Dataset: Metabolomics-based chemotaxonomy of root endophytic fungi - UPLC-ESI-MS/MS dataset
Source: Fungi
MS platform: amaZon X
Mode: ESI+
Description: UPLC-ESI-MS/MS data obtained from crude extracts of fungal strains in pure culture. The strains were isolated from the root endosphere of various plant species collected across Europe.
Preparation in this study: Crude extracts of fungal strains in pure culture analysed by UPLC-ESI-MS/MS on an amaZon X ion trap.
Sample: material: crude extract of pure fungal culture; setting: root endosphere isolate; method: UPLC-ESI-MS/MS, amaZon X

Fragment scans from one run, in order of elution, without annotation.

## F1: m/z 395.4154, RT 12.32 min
  125.0938;6
  211.1442;6
  237.1040;8
  241.1203;11
  251.1497;27
  253.1686;16
  267.1639;7
  269.2000;42
  270.1955;11
  271.1910;9
  283.3226;7
  293.1478;39
  294.1681;7
  297.1544;7
  307.2049;23
  311.2042;98
  312.2026;20
  325.1859;19
  335.1798;7
  375.2870;8
  377.2645;100
  378.2951;26

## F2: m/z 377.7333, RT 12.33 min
  121.1140;18
  142.0976;19
  155.0074;12
  157.0524;44
  159.0842;74
  171.0715;100
  172.0216;11
  183.1008;13
  185.1353;21
  197.1073;40
  198.0823;11
  199.1681;24
  211.1548;23
  213.0525;13
  223.1441;13
  225.1341;13
  239.2092;20
  251.0849;25
  253.1470;40
  293.2031;38
  295.1628;27
  309.2715;11

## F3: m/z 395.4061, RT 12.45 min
  133.1663;10
  178.2094;11
  185.0568;13
  211.0533;12
  227.1366;10
  251.0917;28
  251.2764;12
  267.1407;19
  269.1323;34
  283.2096;14
  293.1735;52
  297.1961;16
  307.2460;23
  311.1512;65
  312.1218;14
  325.1988;32
  335.1846;17
  337.2370;21
  345.7420;15
  376.2773;18
  377.2842;100
  378.2939;28

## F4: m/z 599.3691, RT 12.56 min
  175.1726;21
  309.3657;22
  313.2914;29
  393.2313;24
  409.1428;27
  410.1734;26
  431.7718;24
  434.3343;32
  454.7711;23
  461.2023;100
  462.2165;91
  467.1466;42
  480.4294;23
  493.1111;28
  553.2718;21
  555.2089;54
  577.6727;23
  578.9565;35
  580.2178;61
  581.2082;36
  582.3331;36
  583.3414;41

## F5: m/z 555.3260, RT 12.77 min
  313.1566;17
  327.2439;21
  361.1600;19
  383.2539;17
  393.2627;16
  411.3372;17
  413.7103;15
  419.0785;34
  420.1150;21
  430.2099;21
  474.3088;15
  485.2148;17
  493.1751;17
  495.2951;20
  511.2572;100
  528.2325;17
  535.2607;34
  536.3143;25
  537.3318;37
  538.0911;23
  545.9836;19
  547.3916;21

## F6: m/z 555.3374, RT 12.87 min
  225.2093;11
  290.1469;20
  327.1212;26
  342.2661;11
  371.1404;19
  383.1156;13
  399.2091;11
  405.2905;11
  413.3258;15
  457.4932;11
  467.2930;22
  468.2085;11
  509.4508;14
  511.1838;73
  512.1431;12
  523.3420;14
  533.9915;19
  535.5056;19
  536.3569;16
  537.3030;100
  538.3360;17
  546.8226;22

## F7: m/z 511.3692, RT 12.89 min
  256.9905;14
  327.1728;31
  337.1741;13
  361.2234;17
  369.0916;14
  370.4150;21
  377.3268;18
  405.0551;20
  423.2051;29
  455.3202;13
  464.1724;15
  467.2770;36
  468.2461;26
  489.2285;12
  490.5889;18
  491.2506;22
  492.3846;29
  492.8835;18
  493.3558;100
  494.3195;36
  500.6985;15
  501.8670;13

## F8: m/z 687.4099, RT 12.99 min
  369.2195;16
  449.2537;12
  459.2351;9
  503.3181;12
  517.2949;13
  525.3300;16
  529.2156;11
  543.3039;12
  545.2764;10
  599.2097;13
  600.2676;37
  601.2241;19
  625.2720;23
  643.2780;28
  651.3325;25
  666.2443;10
  667.4143;100
  668.4348;60
  669.3346;32
  670.4152;12
  671.3510;12
  685.3031;16

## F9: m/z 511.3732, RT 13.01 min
  283.1163;26
  301.1949;19
  327.0997;20
  340.1299;17
  377.3233;18
  379.1596;19
  383.1471;19
  395.2440;24
  421.3128;19
  431.4475;16
  440.0218;15
  449.2881;50
  466.9508;27
  467.1858;40
  467.3648;23
  481.3656;23
  491.3157;31
  492.3840;25
  493.4213;100
  494.3881;27
  495.3485;48
  501.3030;15

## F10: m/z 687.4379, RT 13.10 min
  369.2199;28
  459.2428;30
  503.3865;22
  517.2957;58
  529.1865;27
  531.3365;20
  581.2482;41
  600.2554;100
  601.2455;31
  611.3899;60
  612.3170;25
  625.3301;19
  643.2770;50
  650.3787;31
  651.3546;20
  667.1852;61
  667.4331;59
  668.3906;93
  669.3422;98
  669.4112;18
  670.4468;39
  685.3064;52

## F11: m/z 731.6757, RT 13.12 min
  319.2552;30
  435.2166;26
  459.2695;12
  503.2307;14
  517.2933;14
  541.3278;11
  543.2801;34
  545.3269;54
  547.3055;12
  555.2960;12
  599.1659;11
  643.3221;21
  644.2725;44
  645.3330;11
  669.3293;13
  687.3244;30
  693.3237;21
  695.4175;27
  711.3821;49
  712.2540;32
  713.4424;100
  714.4362;14

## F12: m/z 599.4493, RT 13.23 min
  299.1694;5
  371.1759;5
  555.2087;8
  581.3551;100
  582.2104;4
  582.4411;13

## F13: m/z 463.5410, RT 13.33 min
  355.1936;100
  356.2083;20
  357.0810;5
  445.2139;53
  446.1680;7

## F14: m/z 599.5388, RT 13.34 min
  252.9616;14
  331.2295;14
  347.4293;20
  361.2412;13
  405.0822;13
  423.1353;15
  428.3654;14
  437.0297;18
  442.3388;14
  479.4111;15
  512.2571;14
  537.2125;46
  545.1476;14
  555.2214;100
  555.6558;13
  556.1382;43
  572.3030;22
  580.2267;28
  580.8824;25
  581.3332;99
  582.5530;13
  597.3015;13

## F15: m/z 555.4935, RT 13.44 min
  176.9594;14
  243.9593;12
  314.9730;22
  335.1158;17
  363.3343;15
  369.3202;15
  379.1573;15
  405.0951;27
  493.1946;12
  509.2898;26
  510.2418;12
  511.2503;62
  512.0968;16
  512.3688;12
  513.1990;44
  516.2098;14
  534.0216;13
  536.4150;45
  537.3783;100
  538.3046;29
  539.1869;14
  539.4159;18

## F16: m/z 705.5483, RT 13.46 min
  321.2121;28
  405.2236;7
  407.1276;44
  408.1791;13
  517.3226;100
  518.3475;22
  519.2993;18
  529.4478;5
  531.3273;54
  532.3672;14
  533.2858;19
  534.3190;11
  545.3687;7
  547.2880;54
  548.3779;20
  591.4465;6
  633.2235;6
  669.4464;11
  685.3522;6
  686.4399;8
  687.2827;10
  688.3827;5

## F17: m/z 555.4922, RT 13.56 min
  273.0525;47
  305.0360;17
  319.0086;19
  357.2574;20
  367.2494;24
  375.1593;18
  378.2378;31
  405.0533;39
  449.3681;19
  467.1201;25
  483.1638;53
  493.1768;25
  494.1291;24
  506.2722;23
  509.3964;15
  511.1906;100
  526.8145;15
  534.2744;17
  536.3918;39
  537.2405;52
  538.1074;24
  539.2319;90

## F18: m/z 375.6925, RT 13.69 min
  157.1092;11
  195.1098;5
  197.1200;4
  207.0882;4
  209.1046;19
  210.1124;5
  211.1797;8
  221.1479;5
  223.1329;29
  224.1516;6
  234.1297;6
  235.1133;13
  249.1244;100
  250.1244;30
  251.1707;81
  252.1471;15
  263.1105;6
  277.1613;19
  278.1565;4
  291.1263;16
  305.1392;14

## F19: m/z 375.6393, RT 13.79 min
  157.0741;10
  183.0784;7
  195.0977;5
  197.0571;7
  207.1018;5
  209.1051;19
  210.0788;5
  211.1371;10
  223.1473;18
  224.1542;6
  225.1731;10
  234.1112;7
  235.1319;8
  249.0972;100
  250.1305;31
  251.1306;48
  252.1759;13
  263.1740;7
  277.1781;9
  291.2437;9
  305.2398;9
  357.1830;5

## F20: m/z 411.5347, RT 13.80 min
  121.0767;10
  161.0687;8
  173.0993;16
  175.1040;10
  191.0592;9
  227.1504;9
  229.1037;9
  239.0596;8
  241.1416;8
  251.0686;10
  267.1788;18
  269.1539;46
  285.1236;29
  287.1304;17
  341.1870;27
  353.2220;100
  354.2617;38
  375.3150;8
  392.2045;18
  393.3268;13
  394.1724;8
  395.3208;10

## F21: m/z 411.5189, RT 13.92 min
  157.1457;12
  169.0553;13
  189.0668;12
  227.1023;18
  239.1000;12
  251.2022;18
  253.1838;14
  267.1787;14
  268.1070;16
  269.1274;32
  285.1584;36
  287.1257;21
  341.1744;15
  353.2526;100
  354.2896;22
  365.2842;24
  375.2489;26
  376.2769;16
  383.2369;15
  392.2360;17
  393.2379;63
  394.3441;32

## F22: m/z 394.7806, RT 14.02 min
  199.1210;11
  211.1106;12
  213.0827;10
  241.1486;10
  251.1212;37
  253.1653;14
  265.1371;10
  267.1648;22
  268.1586;71
  269.1467;72
  270.1480;11
  271.1349;17
  281.2110;10
  283.1224;10
  293.1855;48
  307.2158;17
  311.1689;100
  312.2023;14
  325.1902;19
  335.2532;20
  377.3037;88
  378.2092;15

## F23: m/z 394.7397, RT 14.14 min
  199.0857;9
  211.1645;8
  227.1324;9
  239.1710;8
  241.1258;11
  251.1394;31
  253.1664;13
  267.1631;21
  268.1624;52
  269.1463;55
  271.1472;11
  281.1626;9
  283.1450;9
  293.2018;40
  297.1928;11
  307.1926;22
  309.1917;13
  311.2007;77
  325.2218;14
  335.2373;17
  375.2560;20
  377.2689;100

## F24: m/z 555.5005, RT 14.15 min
  243.0760;13
  270.2454;37
  283.2332;28
  284.1892;22
  297.1707;20
  298.3080;44
  299.2797;22
  305.1598;14
  311.2488;54
  376.4615;16
  381.0844;15
  423.2174;14
  443.0535;22
  467.2967;16
  493.2442;37
  495.4232;13
  509.1677;24
  511.2390;100
  512.2117;46
  536.3657;23
  537.2857;34
  538.3833;28

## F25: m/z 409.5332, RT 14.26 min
  133.0795;12
  147.0669;7
  177.0409;6
  189.0285;15
  217.0969;9
  229.1258;10
  257.1367;10
  267.1091;6
  269.1095;9
  283.1223;29
  284.0908;15
  285.1190;100
  286.0751;13
  297.1291;8
  307.1722;6
  311.1538;6
  321.2207;9
  325.1465;10
  339.1832;29
  340.2627;10
  391.2450;15
  392.2794;11

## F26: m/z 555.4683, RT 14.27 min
  273.0872;66
  296.2346;19
  303.1681;17
  311.2551;51
  317.1472;29
  327.1241;30
  369.2405;21
  413.1471;19
  423.2300;21
  465.1856;20
  467.1634;22
  477.2232;20
  493.2935;33
  494.1518;18
  494.7718;18
  511.2125;100
  512.2648;25
  535.4246;40
  536.1528;39
  536.4929;50
  538.3992;58
  539.1653;22

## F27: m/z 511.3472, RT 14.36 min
  227.0716;69
  253.0348;26
  257.0220;33
  269.1781;27
  282.9619;36
  311.3087;23
  339.1087;24
  347.0852;23
  361.3368;22
  362.1158;24
  373.7417;23
  383.2460;25
  413.3317;54
  422.3219;40
  423.1251;86
  439.3859;22
  449.2022;23
  467.2258;100
  476.6781;33
  477.3785;62
  493.2927;52
  509.5187;33

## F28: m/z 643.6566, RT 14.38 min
  227.1010;7
  283.2921;9
  284.3528;6
  369.1751;57
  370.2155;11
  387.1970;62
  388.1573;16
  455.3389;17
  456.4091;6
  483.3651;53
  484.3763;15
  555.2607;5
  599.2244;7
  625.3738;100
  625.6355;6
  626.4442;37

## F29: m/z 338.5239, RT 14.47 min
  111.0760;5
  123.1124;7
  135.1345;13
  149.1529;9
  163.1237;9
  167.1082;10
  177.1092;11
  191.1962;5
  205.1228;5
  212.2216;9
  219.1686;8
  221.1663;6
  233.1431;6
  237.1362;10
  240.2206;5
  247.1494;4
  254.1376;4
  268.2732;4
  303.2959;100
  304.2982;23
  321.2881;88
  322.3206;18

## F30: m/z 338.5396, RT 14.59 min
  111.1364;7
  121.1078;7
  125.0554;4
  135.0926;8
  149.0817;10
  163.1361;15
  170.1459;4
  177.1142;8
  191.1454;7
  205.1768;7
  226.2188;5
  240.1670;4
  247.1281;4
  303.2885;99
  304.3299;25
  321.2991;100
  322.2554;21
